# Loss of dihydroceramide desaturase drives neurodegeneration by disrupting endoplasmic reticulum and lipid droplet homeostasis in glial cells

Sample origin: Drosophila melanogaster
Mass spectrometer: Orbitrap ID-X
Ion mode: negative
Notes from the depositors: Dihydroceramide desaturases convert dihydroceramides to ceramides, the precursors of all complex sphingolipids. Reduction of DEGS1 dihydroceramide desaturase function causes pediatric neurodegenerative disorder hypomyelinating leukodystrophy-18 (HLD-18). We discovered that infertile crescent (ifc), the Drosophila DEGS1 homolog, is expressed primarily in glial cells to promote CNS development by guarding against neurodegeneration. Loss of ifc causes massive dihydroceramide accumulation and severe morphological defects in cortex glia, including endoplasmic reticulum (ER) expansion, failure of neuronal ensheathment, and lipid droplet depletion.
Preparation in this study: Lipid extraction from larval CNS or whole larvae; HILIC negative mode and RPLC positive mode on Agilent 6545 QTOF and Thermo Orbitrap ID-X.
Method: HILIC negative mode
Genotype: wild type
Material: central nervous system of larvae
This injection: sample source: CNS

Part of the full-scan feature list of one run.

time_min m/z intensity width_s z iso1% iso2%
6.36 239.140 2.3e3 14 - - -
6.39 74.024 1.6e4 14 - - -
6.39 446.153 1.2e4 7 - - -
6.39 88.004 5.3e3 26 - - -
6.39 92.022 4.8e3 13 - - -
6.39 487.132 4.4e3 9 - - -
6.42 244.059 1.6e4 18 - - -
6.42 96.969 1.5e4 5 - - -
6.42 511.109 1.1e4 7 - - -
6.42 148.040 9.8e3 11 - - -
6.42 323.029 8.9e3 9 - - -
6.42 114.056 7.7e3 9 - - -
6.42 182.059 5.8e3 11 - - -
6.42 250.007 2.8e3 7 - - -
6.42 93.035 2.8e3 27 - - -
6.42 123.056 2.2e3 11 - - -
6.42 90.971 2.2e3 31 - - -
6.45 303.053 2.4e4 7 - - -
6.45 103.040 1.5e4 18 - - -
6.45 145.012 1.4e4 9 - - -
6.45 317.028 1.1e4 9 - - -
6.45 85.029 1.0e4 16 - - -
6.45 251.004 9.4e3 13 - - -
6.45 302.057 6.1e3 7 - - -
6.45 300.049 5.9e3 9 - - -
6.45 260.059 5.5e3 7 - - -
6.45 328.981 4.9e3 11 - - -
6.45 169.012 4.1e3 9 - - -
6.45 86.025 2.9e3 17 - - -
6.48 104.034 2.0e4 7 - - -
6.48 129.018 1.7e4 7 - - -
6.48 100.986 7.6e3 15 - - -
6.48 338.989 7.3e3 7 - - -
6.48 135.020 1.9e3 27 - - -
6.51 105.936 5.4e3 19 - - -
6.51 115.051 3.0e3 13 - - -
6.51 112.004 2.8e3 15 - - -
6.51 246.968 1.8e3 11 - - -
6.54 134.047 1.1e4 41 - - -
6.54 114.936 9.4e3 9 - - -
6.54 168.988 7.3e3 7 - - -
6.54 107.025 5.3e3 22 - - -
6.54 132.030 4.2e3 11 - - -
6.54 75.009 4.2e3 13 - - -
6.54 146.046 4.0e3 17 - - -
6.54 94.013 3.9e3 24 - - -
6.54 93.019 3.6e3 19 - - -
6.54 81.046 3.2e3 11 - - -
6.54 194.906 2.4e3 25 - - -
6.54 99.926 2.3e3 13 - - -
6.54 156.041 1.9e3 9 - - -
6.57 91.030 2.5e4 21 - - -
6.57 116.035 1.3e4 18 - - -
6.57 236.031 1.0e4 8 - - -
6.57 116.025 7.1e3 34 - - -
6.57 118.051 6.2e3 30 - - -
6.57 174.957 6.0e3 17 - - -
6.57 130.051 5.0e3 17 - - -
6.57 133.014 4.8e3 11 - - -
6.57 155.046 4.3e3 17 - - -
6.57 125.036 3.7e3 22 - - -
6.57 129.056 3.5e3 13 - - -
6.57 160.025 3.4e3 17 - - -
6.57 91.040 3.4e3 19 - - -
6.57 124.040 3.3e3 17 - - -
6.57 110.025 3.3e3 17 - - -
6.57 171.068 3.3e3 13 - - -
6.57 158.036 3.1e3 15 - - -
6.57 153.030 2.7e3 13 - - -
6.57 127.897 2.7e3 18 - - -
6.57 142.041 2.7e3 21 - - -
6.57 85.004 2.5e3 13 - - -
6.57 94.030 2.3e3 26 - - -
6.57 174.947 2.0e3 9 - - -
6.57 132.929 2.0e3 13 - - -
6.57 143.025 2.0e3 15 - - -
6.60 122.907 8.6e3 8 - - -
6.60 92.025 7.1e3 35 - - -
6.60 312.026 5.6e3 8 - - -
6.60 111.020 5.0e3 51 - - -
6.60 274.105 4.5e3 8 - - -
6.60 140.917 3.6e3 8 - - -
6.60 170.997 3.2e3 13 - - -
6.60 107.934 2.4e3 34 - - -
6.60 132.057 1.9e3 15 - - -
6.64 258.039 1.7e4 9 - - -
6.64 254.913 7.6e3 6 - - -
6.64 98.973 6.5e3 15 - - -
6.64 136.962 2.1e3 23 - - -
6.67 118.951 5.0e3 11 - - -
6.67 198.917 2.8e3 11 - - -
6.67 176.931 2.7e3 9 - - -
6.70 512.826 1.2e4 19 - - -
6.70 510.862 4.0e3 30 - - -
6.73 98.974 1.9e4 13 - - -
6.73 586.857 5.6e3 13 - - -
6.73 294.928 3.5e3 11 - - -
6.73 78.957 2.6e3 13 - - -
6.73 97.974 2.4e3 15 - - -
6.76 488.880 9.6e3 15 - - -
